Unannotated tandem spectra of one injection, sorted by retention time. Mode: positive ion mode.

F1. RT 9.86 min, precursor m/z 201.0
m/e | 182.9 | 172.9 | 172.2 | 165.0 | 155.0 | 153.0 | 146.8 | 128.8 | 128.0 | 110.9 | 86.9
Rel. Int. | 72 | 99 | 6 | 6 | 8 | 28 | 21 | 100 | 10 | 17 | 6

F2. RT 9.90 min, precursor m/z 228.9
m/e | 228.7 | 210.9 | 210.1 | 192.9 | 186.9 | 177.0 | 154.9 | 146.8 | 146.1 | 140.7 | 128.8 | 100.8
Rel. Int. | 7 | 100 | 13 | 19 | 6 | 5 | 4 | 56 | 6 | 11 | 45 | 6

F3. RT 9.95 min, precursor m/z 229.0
m/e | 211.0 | 210.2 | 192.9 | 146.8 | 140.9 | 128.8 | 127.5 | 110.9 | 100.8 | 70.9
Rel. Int. | 100 | 25 | 24 | 67 | 16 | 70 | 5 | 13 | 4 | 4

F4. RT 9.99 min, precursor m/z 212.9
m/e | 213.1 | 195.7 | 194.9 | 193.9 | 186.9 | 185.0 | 184.2 | 183.1 | 175.2 | 170.4 | 169.1 | 168.0 | 167.2 | 140.0 | 124.2 | 114.0 | 101.0 | 95.0 | 86.0 | 72.0 | 71.0 | 69.9
Rel. Int. | 17 | 10 | 48 | 16 | 9 | 38 | 23 | 14 | 7 | 11 | 8 | 11 | 45 | 18 | 9 | 37 | 6 | 7 | 12 | 100 | 6 | 9

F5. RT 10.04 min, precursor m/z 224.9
m/e | 207.9 | 206.9 | 206.2 | 205.2 | 202.7 | 198.8 | 197.0 | 192.0 | 180.8 | 169.1 | 165.7 | 164.9 | 164.1 | 156.8 | 151.0 | 148.8 | 137.6 | 120.7 | 114.1 | 93.2 | 82.8 | 79.3
Rel. Int. | 25 | 57 | 8 | 11 | 9 | 9 | 38 | 16 | 69 | 13 | 17 | 100 | 8 | 7 | 8 | 7 | 5 | 15 | 6 | 7 | 11 | 7

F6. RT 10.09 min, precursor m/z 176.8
m/e | 176.8 | 158.9 | 148.8 | 135.0 | 120.0
Rel. Int. | 55 | 100 | 16 | 10 | 7

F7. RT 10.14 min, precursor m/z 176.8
m/e | 176.7 | 158.9 | 158.2 | 134.9 | 120.2 | 93.1
Rel. Int. | 43 | 100 | 11 | 16 | 6 | 7

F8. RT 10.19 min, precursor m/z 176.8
m/e | 176.9 | 159.0 | 157.9 | 148.6 | 132.9
Rel. Int. | 56 | 100 | 5 | 6 | 13

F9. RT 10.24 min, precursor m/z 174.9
m/e | 174.7 | 158.9 | 158.0 | 157.0 | 156.1 | 151.5 | 150.7 | 148.0 | 146.5 | 143.1 | 141.8 | 133.9 | 133.3 | 132.0 | 130.8 | 128.0 | 119.4 | 118.2 | 114.8 | 112.9
Rel. Int. | 15 | 8 | 4 | 20 | 17 | 10 | 11 | 23 | 60 | 9 | 16 | 5 | 48 | 100 | 11 | 57 | 23 | 21 | 15 | 19

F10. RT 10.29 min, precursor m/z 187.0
m/e | 182.7 | 181.6 | 173.0 | 172.0 | 169.8 | 168.7 | 165.9 | 163.8 | 163.1 | 160.3 | 158.9 | 157.9 | 155.8 | 153.9 | 146.6 | 142.9 | 135.7 | 130.9 | 128.9 | 114.4 | 86.1 | 80.0
Rel. Int. | 5 | 60 | 12 | 10 | 12 | 18 | 7 | 100 | 10 | 6 | 7 | 10 | 10 | 7 | 16 | 8 | 8 | 5 | 39 | 20 | 6 | 5

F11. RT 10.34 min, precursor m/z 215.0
m/e | 198.0 | 196.9 | 187.0 | 169.0 | 158.7 | 157.8 | 157.2 | 156.3 | 140.7 | 131.1
Rel. Int. | 12 | 86 | 7 | 32 | 8 | 100 | 6 | 6 | 30 | 5

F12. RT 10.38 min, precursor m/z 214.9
m/e | 196.9 | 187.1 | 169.1 | 168.4 | 158.7 | 157.8 | 140.9
Rel. Int. | 100 | 9 | 29 | 9 | 6 | 86 | 28

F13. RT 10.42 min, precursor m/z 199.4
m/e | 196.2 | 195.1 | 188.5 | 183.0 | 182.0 | 180.9 | 175.6 | 171.1 | 170.1 | 166.8 | 157.9 | 153.0 | 128.8 | 127.9 | 124.9 | 113.4 | 100.1 | 96.9 | 94.1 | 85.0 | 81.5 | 74.0
Rel. Int. | 39 | 25 | 9 | 11 | 28 | 100 | 33 | 19 | 17 | 6 | 28 | 24 | 6 | 18 | 17 | 11 | 24 | 9 | 8 | 31 | 8 | 20

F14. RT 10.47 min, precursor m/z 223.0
m/e | 223.3 | 222.6 | 205.1 | 204.2 | 199.7 | 198.3 | 195.0 | 194.2 | 192.2 | 187.0 | 180.8 | 179.1 | 178.3 | 176.3 | 167.3 | 166.6 | 164.1 | 163.1 | 161.1 | 135.3 | 120.6 | 110.9
Rel. Int. | 47 | 62 | 100 | 77 | 15 | 20 | 34 | 65 | 15 | 44 | 22 | 25 | 42 | 54 | 37 | 27 | 23 | 48 | 29 | 25 | 49 | 37

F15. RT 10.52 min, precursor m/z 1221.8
m/e | 1221.9 | 1108.2 | 1090.1 | 989.9 | 983.6 | 979.0 | 977.9 | 970.0 | 967.7 | 890.1 | 878.9 | 877.9 | 856.0 | 795.5 | 785.1 | 766.1 | 757.9 | 665.5 | 646.0 | 429.9 | 422.2 | 341.8
Rel. Int. | 11 | 7 | 100 | 52 | 6 | 20 | 57 | 10 | 5 | 28 | 16 | 51 | 10 | 7 | 5 | 24 | 6 | 8 | 9 | 10 | 5 | 6

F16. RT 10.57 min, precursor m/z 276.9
m/e | 259.1 | 258.5 | 249.0 | 231.0 | 203.0 | 186.2 | 136.0 | 125.1 | 86.0
Rel. Int. | 16 | 9 | 85 | 65 | 13 | 6 | 100 | 8 | 10

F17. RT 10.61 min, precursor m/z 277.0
m/e | 258.9 | 248.9 | 231.0 | 202.8 | 136.0 | 125.1 | 86.0
Rel. Int. | 33 | 91 | 68 | 9 | 100 | 12 | 13

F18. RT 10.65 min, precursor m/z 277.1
m/e | 258.9 | 248.9 | 231.0 | 202.9 | 146.8 | 136.0 | 125.1 | 107.0 | 85.8
Rel. Int. | 24 | 72 | 100 | 6 | 8 | 98 | 4 | 7 | 10

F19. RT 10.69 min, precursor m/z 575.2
m/e | 556.1 | 545.5 | 539.8 | 538.3 | 526.6 | 524.6 | 518.2 | 516.9 | 514.0 | 500.9 | 493.7 | 491.0 | 477.6 | 473.4 | 470.2 | 430.0 | 370.6 | 335.4 | 315.7 | 314.2 | 299.2 | 240.6
Rel. Int. | 39 | 20 | 30 | 30 | 24 | 39 | 14 | 13 | 22 | 37 | 42 | 100 | 76 | 72 | 38 | 21 | 18 | 21 | 65 | 22 | 27 | 28

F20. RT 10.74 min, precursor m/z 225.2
m/e | 208.6 | 207.8 | 207.0 | 197.0 | 182.9 | 181.8 | 180.9 | 168.8 | 164.9 | 155.1 | 141.0 | 120.8 | 96.1
Rel. Int. | 5 | 5 | 6 | 100 | 83 | 4 | 8 | 23 | 23 | 9 | 17 | 5 | 6

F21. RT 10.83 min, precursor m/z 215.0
m/e | 197.0 | 187.0 | 186.1 | 169.0 | 158.8 | 157.8 | 157.0 | 153.1 | 140.9
Rel. Int. | 100 | 12 | 7 | 49 | 12 | 99 | 9 | 4 | 39

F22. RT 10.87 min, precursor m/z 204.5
m/e | 189.4 | 188.2 | 186.9 | 186.0 | 180.2 | 177.0 | 165.9 | 162.9 | 158.8 | 149.0 | 146.2 | 135.2 | 121.3 | 120.2 | 110.2 | 94.0 | 83.9
Rel. Int. | 7 | 43 | 21 | 18 | 19 | 100 | 23 | 19 | 23 | 40 | 8 | 23 | 12 | 6 | 20 | 13 | 8

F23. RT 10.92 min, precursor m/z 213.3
m/e | 207.5 | 197.2 | 196.0 | 195.1 | 185.0 | 184.0 | 172.1 | 157.7 | 138.8 | 122.0 | 113.7 | 108.5 | 85.6 | 71.9
Rel. Int. | 6 | 7 | 12 | 18 | 50 | 5 | 6 | 100 | 6 | 7 | 8 | 6 | 11 | 28

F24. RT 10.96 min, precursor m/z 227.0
m/e | 227.2 | 209.0 | 199.0 | 198.2 | 195.0 | 184.2 | 182.1 | 181.0 | 173.5 | 169.8 | 159.3 | 152.6 | 142.9 | 141.8 | 136.0 | 100.1 | 95.2 | 86.0 | 80.9 | 69.9
Rel. Int. | 5 | 100 | 21 | 6 | 12 | 10 | 16 | 10 | 6 | 5 | 4 | 4 | 43 | 28 | 6 | 14 | 7 | 23 | 4 | 6

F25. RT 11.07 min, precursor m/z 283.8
m/e | 284.0 | 272.6 | 268.9 | 266.2 | 265.0 | 264.0 | 258.6 | 256.4 | 253.9 | 247.1 | 241.5 | 239.2 | 226.0 | 224.0 | 214.9 | 198.6 | 187.9 | 183.9 | 169.7 | 148.6 | 132.1 | 90.9
Rel. Int. | 63 | 17 | 18 | 14 | 100 | 14 | 25 | 10 | 25 | 85 | 24 | 24 | 16 | 11 | 39 | 17 | 18 | 28 | 19 | 15 | 34 | 8

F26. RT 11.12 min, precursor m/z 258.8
m/e | 258.9 | 251.9 | 241.9 | 241.0 | 235.6 | 234.6 | 231.0 | 224.9 | 216.3 | 214.9 | 202.0 | 198.7 | 194.8 | 184.9 | 177.4 | 157.1 | 147.0 | 141.9 | 124.8 | 120.0 | 110.9 | 97.2
Rel. Int. | 24 | 12 | 20 | 91 | 51 | 18 | 100 | 27 | 13 | 16 | 17 | 12 | 23 | 16 | 12 | 14 | 19 | 14 | 91 | 15 | 12 | 14

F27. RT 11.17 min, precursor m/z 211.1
m/e | 210.9 | 194.2 | 193.0 | 192.0 | 186.5 | 183.0 | 179.8 | 168.8 | 167.9 | 166.2 | 154.2 | 140.9 | 138.0 | 133.2 | 128.6 | 126.7 | 124.8 | 123.3 | 85.9 | 81.6 | 80.7 | 70.0
Rel. Int. | 8 | 27 | 100 | 15 | 15 | 73 | 11 | 65 | 5 | 9 | 9 | 60 | 10 | 9 | 14 | 27 | 5 | 7 | 16 | 7 | 16 | 15

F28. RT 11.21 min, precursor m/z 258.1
m/e | 258.0 | 252.0 | 241.1 | 239.0 | 234.8 | 230.9 | 217.1 | 215.1 | 214.2 | 213.6 | 211.5 | 203.1 | 200.5 | 176.4 | 173.9 | 172.8 | 171.1 | 160.9 | 158.7 | 156.1 | 142.9 | 95.9
Rel. Int. | 30 | 20 | 47 | 27 | 31 | 100 | 11 | 25 | 16 | 19 | 19 | 14 | 11 | 19 | 11 | 16 | 21 | 15 | 26 | 11 | 12 | 16

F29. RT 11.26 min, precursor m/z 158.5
m/e | 146.8 | 141.8 | 140.7 | 139.7 | 135.8 | 134.9 | 130.9 | 130.0 | 128.8 | 125.8 | 124.8 | 123.9 | 114.8 | 113.2 | 107.7 | 106.7 | 100.3 | 96.9 | 88.8 | 81.0 | 78.9 | 57.9
Rel. Int. | 49 | 13 | 26 | 19 | 12 | 12 | 39 | 41 | 27 | 14 | 100 | 13 | 15 | 9 | 10 | 79 | 12 | 31 | 57 | 11 | 31 | 6

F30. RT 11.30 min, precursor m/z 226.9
m/e | 227.0 | 224.0 | 210.2 | 209.0 | 202.6 | 199.1 | 193.1 | 185.1 | 182.0 | 181.0 | 152.8 | 142.8 | 100.0 | 85.9
Rel. Int. | 6 | 5 | 9 | 100 | 5 | 18 | 8 | 6 | 7 | 10 | 5 | 5 | 14 | 15

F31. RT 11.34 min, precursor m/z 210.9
m/e | 192.9 | 183.1 | 182.1 | 168.7 | 168.1 | 167.3 | 166.2 | 154.9 | 140.9 | 139.2 | 137.9 | 126.9 | 105.0 | 85.9 | 70.0
Rel. Int. | 19 | 35 | 6 | 100 | 10 | 10 | 7 | 23 | 80 | 5 | 5 | 6 | 6 | 9 | 13

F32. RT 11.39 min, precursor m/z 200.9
m/e | 198.1 | 182.9 | 164.8 | 146.7 | 128.8 | 128.0 | 110.9
Rel. Int. | 5 | 37 | 7 | 22 | 100 | 10 | 17

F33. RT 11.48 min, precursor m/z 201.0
m/e | 182.9 | 172.9 | 152.9 | 146.8 | 128.8 | 127.4 | 110.9
Rel. Int. | 50 | 68 | 4 | 17 | 100 | 6 | 19

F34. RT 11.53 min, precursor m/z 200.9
m/e | 200.5 | 183.0 | 182.4 | 173.0 | 146.8 | 128.8 | 128.1 | 111.0
Rel. Int. | 5 | 40 | 9 | 100 | 23 | 98 | 5 | 14

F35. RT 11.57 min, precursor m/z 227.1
m/e | 227.0 | 218.2 | 214.8 | 209.2 | 208.4 | 199.0 | 184.1 | 182.1 | 181.0 | 173.3 | 168.7 | 158.8 | 116.7 | 113.9 | 99.8 | 95.7 | 85.9
Rel. Int. | 9 | 5 | 6 | 100 | 17 | 33 | 7 | 11 | 10 | 6 | 6 | 10 | 9 | 4 | 10 | 5 | 14

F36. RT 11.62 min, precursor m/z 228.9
m/e | 229.0 | 211.0 | 210.2 | 209.0 | 193.0 | 183.0 | 154.0 | 146.9 | 145.9 | 140.9 | 128.8 | 110.9
Rel. Int. | 7 | 100 | 23 | 5 | 30 | 8 | 4 | 63 | 8 | 20 | 61 | 8

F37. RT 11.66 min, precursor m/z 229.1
m/e | 210.9 | 210.1 | 192.9 | 146.8 | 141.0 | 128.8 | 110.9 | 100.9 | 82.8
Rel. Int. | 100 | 18 | 26 | 65 | 15 | 61 | 9 | 8 | 6

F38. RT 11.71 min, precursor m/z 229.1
m/e | 228.8 | 211.0 | 210.3 | 193.0 | 168.7 | 146.8 | 140.9 | 128.9 | 128.3 | 110.9 | 101.0 | 82.9
Rel. Int. | 5 | 100 | 32 | 14 | 4 | 64 | 14 | 57 | 9 | 12 | 7 | 5

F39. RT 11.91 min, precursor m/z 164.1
m/e | 164.0 | 162.1 | 158.3 | 148.5 | 144.8 | 135.8 | 121.9 | 121.0 | 106.9 | 105.2 | 81.0 | 66.9
Rel. Int. | 34 | 83 | 14 | 19 | 33 | 21 | 100 | 38 | 26 | 19 | 5 | 41

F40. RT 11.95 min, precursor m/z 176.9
m/e | 176.9 | 167.0 | 158.8 | 149.0 | 135.0
Rel. Int. | 77 | 5 | 100 | 8 | 6

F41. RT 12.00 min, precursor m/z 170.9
m/e | 142.9 | 125.9 | 98.1 | 91.7 | 72.0
Rel. Int. | 77 | 100 | 4 | 6 | 50

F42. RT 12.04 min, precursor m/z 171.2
m/e | 142.9 | 125.9 | 97.9 | 89.0 | 72.0
Rel. Int. | 100 | 72 | 5 | 4 | 88

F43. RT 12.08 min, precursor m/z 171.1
m/e | 142.9 | 142.3 | 125.9 | 98.0 | 88.9 | 72.0 | 55.1
Rel. Int. | 94 | 4 | 100 | 12 | 6 | 89 | 4

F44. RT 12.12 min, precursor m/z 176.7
m/e | 176.8 | 165.2 | 159.0 | 158.0 | 148.7 | 135.0 | 104.9 | 101.9
Rel. Int. | 53 | 6 | 100 | 10 | 12 | 12 | 4 | 4

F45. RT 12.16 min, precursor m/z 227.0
m/e | 226.7 | 219.9 | 218.1 | 214.4 | 210.1 | 209.0 | 199.0 | 198.1 | 182.1 | 180.9 | 171.1 | 142.9 | 100.1 | 86.0
Rel. Int. | 8 | 8 | 6 | 5 | 7 | 100 | 19 | 9 | 5 | 17 | 6 | 7 | 18 | 26

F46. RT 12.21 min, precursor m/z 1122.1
m/e | 991.0 | 990.0 | 890.4 | 889.7 | 878.0 | 857.9 | 778.4 | 767.2 | 678.0 | 666.2 | 654.9 | 633.2 | 575.1 | 463.0 | 454.1 | 446.6
Rel. Int. | 4 | 100 | 7 | 26 | 25 | 6 | 6 | 5 | 4 | 8 | 5 | 15 | 13 | 6 | 5 | 4

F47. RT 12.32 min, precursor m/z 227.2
m/e | 210.0 | 209.0 | 200.0 | 199.1 | 198.1 | 195.1 | 182.1 | 181.0 | 170.8 | 117.0 | 114.0 | 100.1 | 85.9
Rel. Int. | 5 | 100 | 7 | 19 | 18 | 6 | 9 | 12 | 4 | 6 | 6 | 17 | 22

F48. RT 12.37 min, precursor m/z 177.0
m/e | 176.7 | 161.3 | 160.0 | 158.9 | 152.3 | 147.6 | 136.0 | 135.0
Rel. Int. | 47 | 5 | 9 | 100 | 12 | 6 | 8 | 6

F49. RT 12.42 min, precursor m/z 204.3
m/e | 204.2 | 190.0 | 189.3 | 185.3 | 182.0 | 178.5 | 176.9 | 174.0 | 169.3 | 162.5 | 157.0 | 148.8 | 148.1 | 147.1 | 141.1 | 134.1 | 132.9 | 131.2 | 130.1 | 110.1 | 93.9 | 85.0
Rel. Int. | 100 | 6 | 18 | 7 | 12 | 10 | 85 | 17 | 25 | 14 | 16 | 15 | 32 | 41 | 16 | 6 | 5 | 8 | 12 | 9 | 26 | 14

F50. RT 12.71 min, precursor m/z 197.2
m/e | 197.3 | 168.9 | 151.0 | 140.9 | 129.1 | 113.0
Rel. Int. | 8 | 100 | 99 | 10 | 6 | 20

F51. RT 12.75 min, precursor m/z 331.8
m/e | 332.2 | 315.0 | 313.9 | 310.8 | 308.6 | 302.4 | 299.1 | 296.0 | 291.7 | 286.1 | 269.3 | 258.3 | 238.2 | 198.9 | 193.9 | 119.0
Rel. Int. | 100 | 24 | 52 | 17 | 11 | 63 | 10 | 32 | 6 | 37 | 28 | 6 | 12 | 3 | 26 | 26

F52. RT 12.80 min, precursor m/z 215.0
m/e | 197.0 | 196.3 | 187.0 | 169.0 | 158.8 | 157.8 | 140.9
Rel. Int. | 93 | 4 | 18 | 34 | 6 | 100 | 29

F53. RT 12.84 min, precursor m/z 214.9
m/e | 197.0 | 186.9 | 168.9 | 157.8 | 157.0 | 141.0
Rel. Int. | 55 | 7 | 15 | 100 | 6 | 17

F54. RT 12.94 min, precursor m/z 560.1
m/e | 547.4 | 546.7 | 541.1 | 537.2 | 532.9 | 531.2 | 529.8 | 528.4 | 523.1 | 515.6 | 512.7 | 506.4 | 500.0 | 492.4 | 489.3 | 483.5 | 474.7 | 460.7 | 422.1 | 352.8 | 278.7 | 271.1
Rel. Int. | 36 | 24 | 34 | 48 | 40 | 32 | 47 | 17 | 41 | 40 | 30 | 29 | 100 | 18 | 63 | 32 | 34 | 24 | 17 | 18 | 38 | 41

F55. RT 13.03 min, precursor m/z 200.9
m/e | 200.5 | 182.9 | 164.9 | 158.0 | 146.8 | 146.1 | 128.8 | 127.7 | 110.8 | 100.9
Rel. Int. | 5 | 40 | 4 | 6 | 14 | 6 | 100 | 4 | 20 | 7

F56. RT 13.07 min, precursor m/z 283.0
m/e | 283.0 | 279.5 | 265.0 | 263.4 | 259.6 | 256.3 | 253.7 | 252.4 | 247.1 | 242.7 | 238.9 | 236.8 | 236.1 | 234.7 | 231.6 | 229.3 | 218.9 | 212.2 | 211.2 | 179.9 | 169.7 | 142.8
Rel. Int. | 19 | 7 | 88 | 9 | 17 | 20 | 9 | 8 | 23 | 16 | 12 | 49 | 49 | 47 | 21 | 20 | 100 | 12 | 8 | 6 | 7 | 7

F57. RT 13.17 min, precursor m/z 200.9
m/e | 182.9 | 176.7 | 146.7 | 128.8 | 110.8
Rel. Int. | 32 | 5 | 21 | 100 | 9

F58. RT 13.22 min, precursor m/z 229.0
m/e | 229.0 | 210.9 | 210.0 | 200.1 | 192.8 | 169.2 | 146.8 | 140.7 | 128.9 | 128.1 | 110.9
Rel. Int. | 7 | 100 | 11 | 6 | 8 | 4 | 47 | 6 | 45 | 8 | 7

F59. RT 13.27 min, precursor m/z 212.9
m/e | 202.4 | 198.0 | 194.9 | 194.1 | 188.7 | 185.1 | 184.1 | 178.2 | 176.3 | 170.9 | 155.6 | 153.1 | 152.4 | 127.8 | 126.8 | 116.8 | 115.7 | 107.0 | 99.0 | 86.0 | 81.0 | 71.0
Rel. Int. | 5 | 4 | 17 | 9 | 9 | 13 | 11 | 10 | 9 | 12 | 8 | 5 | 10 | 4 | 7 | 100 | 11 | 5 | 6 | 7 | 23 | 7

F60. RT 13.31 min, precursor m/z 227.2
m/e | 210.0 | 209.1 | 199.0 | 198.0 | 182.1 | 181.1 | 170.9 | 152.9 | 135.8 | 86.0 | 67.9
Rel. Int. | 36 | 8 | 100 | 5 | 39 | 9 | 5 | 11 | 6 | 48 | 7

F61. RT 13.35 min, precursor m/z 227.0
m/e | 210.2 | 209.2 | 199.0 | 182.1 | 181.2 | 170.9 | 152.8 | 143.0 | 86.0 | 68.0
Rel. Int. | 22 | 6 | 100 | 37 | 6 | 6 | 11 | 6 | 53 | 9

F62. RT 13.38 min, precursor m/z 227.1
m/e | 210.2 | 199.0 | 198.3 | 196.6 | 182.1 | 180.9 | 172.1 | 154.1 | 152.9 | 142.9 | 136.1 | 125.4 | 86.0 | 67.9
Rel. Int. | 27 | 100 | 16 | 5 | 52 | 6 | 5 | 7 | 14 | 5 | 10 | 5 | 67 | 6

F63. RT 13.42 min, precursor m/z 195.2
m/e | 167.0 | 138.0 | 98.2 | 71.1 | 70.0
Rel. Int. | 16 | 9 | 9 | 11 | 100

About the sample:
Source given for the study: lichen-associated bacterial communities
Mass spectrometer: Ion trap LC/MS Thermo
Preparation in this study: Bacterial extracts analysed by LC-MS on a Thermo ion trap instrument in positive ionisation mode.
Method: positive mode, ion trap LC-MS
Data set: lichen-associated bacterial communities extracts positive mode
